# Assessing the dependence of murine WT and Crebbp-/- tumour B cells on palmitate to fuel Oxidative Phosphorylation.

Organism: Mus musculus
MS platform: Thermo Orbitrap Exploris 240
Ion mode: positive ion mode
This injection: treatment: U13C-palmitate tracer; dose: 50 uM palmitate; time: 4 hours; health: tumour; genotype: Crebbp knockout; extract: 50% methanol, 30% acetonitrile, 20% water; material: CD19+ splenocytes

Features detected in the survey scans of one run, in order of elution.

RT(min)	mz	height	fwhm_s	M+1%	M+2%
1.38	689.584	3.9e5	15	-	-
1.38	83.068	3.8e5	17	-	-
1.38	779.542	3.8e5	18	-	-
1.38	135.080	3.8e5	9	-	-
1.38	78.175	3.7e5	17	-	-
1.38	375.311	3.7e5	10	-	-
1.38	108.060	3.6e5	6	-	-
1.38	692.559	3.6e5	14	-	-
1.38	356.288	3.5e5	11	-	-
1.38	646.474	3.4e5	12	-	-
1.38	809.652	3.4e5	16	-	-
1.38	263.128	3.2e5	6	-	-
1.38	449.185	2.8e5	16	-	-
1.38	329.005	2.6e5	7	-	-
1.38	149.023	2.5e5	13	-	-
1.38	213.095	2.1e5	7	-	-
1.38	196.147	1.9e5	5	-	-
1.38	82.515	1.8e5	12	-	-
1.40	458.235	6.0e5	17	-	-
1.40	740.465	2.2e5	6	-	-
1.41	762.660	1.0e6	16	-	-
1.41	87.288	8.6e5	7	-	-
1.41	732.616	7.0e5	17	-	-
1.41	774.601	6.5e5	18	74	-
1.41	719.561	5.3e5	20	-	-
1.41	313.274	4.8e5	16	-	-
1.41	735.635	4.2e5	14	-	-
1.41	716.559	3.5e5	17	-	-
1.41	108.060	3.5e5	7	-	-
1.43	76.286	9.6e5	16	-	-
1.43	79.401	8.8e5	17	-	-
1.43	701.560	8.2e5	12	41	-
1.43	813.685	7.8e5	18	-	-
1.43	708.545	6.5e5	13	-	-
1.43	658.543	6.5e5	16	-	-
1.43	769.506	6.3e5	12	-	-
1.43	696.438	4.9e5	8	-	-
1.43	374.307	4.8e5	20	-	-
1.43	388.197	4.6e5	10	-	-
1.43	86.293	4.5e5	17	-	-
1.43	357.300	3.5e5	14	-	-
1.43	76.398	3.3e5	16	-	-
1.43	415.186	3.3e5	5	-	-
1.43	679.567	3.3e5	9	-	-
1.43	79.512	3.1e5	17	-	-
1.43	448.233	3.0e5	12	-	-
1.43	402.339	2.7e5	17	-	-
1.43	76.175	2.6e5	11	-	-
1.44	812.673	9.3e5	21	-	-
1.44	846.443	9.2e5	10	56	-
1.44	331.284	8.3e5	22	-	-
1.44	119.087	5.5e5	15	-	-
1.44	651.539	5.0e5	4	-	-
1.44	675.544	4.8e5	9	-	-
1.44	652.412	4.5e5	9	-	-
1.44	362.759	4.3e5	13	-	-
1.44	734.679	4.1e5	15	-	-
1.44	243.685	4.0e5	14	-	-
1.44	485.359	3.9e5	5	-	-
1.44	857.589	3.3e5	16	-	-
1.44	550.387	3.2e5	9	-	-
1.44	341.305	2.6e5	13	-	-
1.46	608.386	7.2e5	10	-	-
1.46	207.159	6.1e5	6	-	-
1.46	538.387	4.9e5	12	-	-
1.46	158.154	3.8e5	10	-	-
1.46	733.619	3.7e5	17	-	-
1.46	162.111	3.5e5	15	-	-
1.46	183.078	3.3e5	8	-	-
1.46	163.075	2.1e5	14	-	-
1.47	564.359	9.7e5	8	-	-
1.47	810.658	4.5e5	17	-	-
1.47	454.293	3.9e5	10	-	-
1.47	720.633	3.9e5	12	-	-
1.47	659.546	3.7e5	9	-	-
1.47	736.686	1.7e5	5	-	-
1.49	520.332	1.1e6	6	30	-
1.49	428.374	9.0e5	11	30	-
1.49	163.133	8.6e5	8	-	-
1.49	398.327	8.3e5	9	26	-
1.49	544.340	5.8e5	9	-	-
1.49	414.381	4.5e5	6	-	-
1.49	438.298	4.4e5	7	-	-
1.49	496.362	3.9e5	5	-	-
1.49	209.154	3.2e5	16	-	-
1.49	440.314	2.4e5	7	-	-
1.49	568.340	2.2e5	5	-	-
1.49	424.342	2.1e5	6	-	-
1.50	512.394	1.0e6	10	-	-
1.50	415.393	5.1e5	8	-	-
1.50	466.329	3.6e5	10	-	-
1.50	700.590	2.8e5	10	-	-
1.50	786.660	2.0e5	17	-	-
1.50	815.690	1.9e5	6	-	-
1.52	508.376	6.5e5	9	37	-
1.52	468.309	3.4e5	10	-	-
1.52	441.208	3.2e5	18	-	-
1.54	179.128	9.8e5	6	-	-
1.54	371.327	8.5e5	8	-	-
1.54	480.345	5.2e5	10	-	-
1.54	494.324	4.0e5	6	-	-
1.54	370.295	3.0e5	6	-	-
1.54	332.288	1.9e5	10	-	-
1.54	242.175	1.9e5	9	-	-
1.54	124.085	1.8e5	6	-	-
1.54	167.107	1.7e5	12	-	-
1.55	386.358	6.6e5	7	-	-
1.55	172.133	3.7e5	6	-	-
1.55	146.118	2.9e5	7	-	-
1.55	812.544	1.6e5	4	-	-
1.55	332.186	1.6e5	7	-	-
1.55	253.155	1.6e5	30	-	-
1.57	165.112	9.4e5	5	-	-
1.57	283.175	9.0e5	5	-	-
1.57	313.176	6.3e5	6	-	-
1.57	344.280	5.6e5	5	-	-
1.57	416.337	4.5e5	6	-	-
1.57	358.207	4.2e5	6	-	-
1.57	402.234	3.6e5	6	-	-
1.57	301.285	2.4e5	4	-	-
1.57	388.306	2.3e5	4	-	-
1.57	199.113	1.7e5	17	-	-
1.57	164.074	1.7e5	6	-	-
1.57	216.123	1.3e5	12	-	-
1.58	195.123	1.2e6	3	-	-
1.58	228.123	1.2e6	4	-	-
1.58	505.222	9.6e5	3	-	-
1.58	422.185	6.9e5	4	-	-
1.58	170.118	6.2e5	4	-	-
1.58	518.322	5.2e5	14	-	-
1.58	314.181	5.0e5	5	-	-
1.58	176.074	4.9e5	4	-	-
1.58	299.149	4.6e5	6	-	-
1.58	546.354	4.6e5	15	-	-
1.58	394.190	4.1e5	3	-	-
1.58	506.206	4.0e5	4	-	-
1.58	162.058	3.4e5	3	-	-
1.58	188.128	3.4e5	4	-	-
1.58	183.102	2.2e5	7	-	-
1.60	110.065	6.8e5	7	-	-
1.60	260.186	6.7e5	4	-	-
1.60	186.112	5.2e5	17	-	-
1.60	585.317	5.1e5	6	-	-
1.60	312.239	4.7e5	4	-	-
1.60	231.134	3.5e5	13	-	-
1.60	410.185	3.2e5	4	-	-
1.60	438.179	2.7e5	5	-	-
1.60	396.169	2.6e5	5	-	-
1.60	180.102	2.6e5	13	-	-
1.60	326.160	1.7e5	6	-	-
1.60	360.319	1.2e5	9	-	-
1.61	518.275	9.1e5	9	28	-
1.61	578.275	5.4e5	14	-	-
1.61	280.121	4.5e5	10	-	-
1.61	213.101	3.1e5	6	-	-
1.61	330.155	2.2e5	6	-	-
1.61	244.118	2.0e5	9	-	-
1.61	524.216	1.9e5	6	-	-
1.61	452.285	1.7e5	9	-	-
1.61	281.149	1.5e5	6	-	-
1.61	142.086	1.5e5	13	-	-
1.61	421.201	1.4e5	11	-	-
1.61	184.091	1.3e5	7	-	-
1.61	521.217	1.1e5	9	-	-
1.63	95.061	1.0e6	6	-	-
1.63	186.124	9.4e5	18	19	-
1.63	246.170	3.7e5	6	-	-
1.63	385.197	3.4e5	6	-	-
1.63	210.112	2.5e5	16	-	-
1.63	353.266	2.4e5	8	-	-
1.63	246.134	2.3e5	8	-	-
1.63	168.123	1.9e5	8	-	-
1.63	206.139	1.7e5	8	-	-
1.63	208.133	1.5e5	29	-	-
1.63	212.137	1.5e5	9	-	-
1.63	154.086	1.5e5	11	-	-
1.63	315.301	1.3e5	16	-	-
1.63	172.110	1.3e5	12	-	-
1.63	659.288	1.1e5	7	-	-
1.63	215.103	1.1e5	22	-	-
1.64	212.088	8.1e5	6	-	-
1.64	212.086	4.3e5	13	-	-
1.64	381.298	2.6e5	10	-	-
1.64	439.211	1.3e5	11	-	-
1.64	130.086	1.3e5	27	-	-
1.64	229.118	1.1e5	10	-	-
1.64	202.107	1.1e5	8	-	-
1.64	176.092	9.8e4	21	-	-
1.66	213.095	8.9e5	22	-	-
1.66	213.123	3.4e5	24	-	-
1.66	187.108	1.6e5	16	-	-
1.66	171.118	1.0e5	5	-	-
1.66	321.131	1.0e5	15	-	-
1.67	86.060	4.5e5	22	-	-
1.67	151.097	3.6e5	16	-	-
1.67	224.128	1.7e5	22	-	-
1.67	102.055	1.4e5	27	-	-
1.67	97.991	1.1e5	17	-	-
1.69	232.154	4.9e5	7	17	17
1.69	160.097	2.4e5	15	-	-
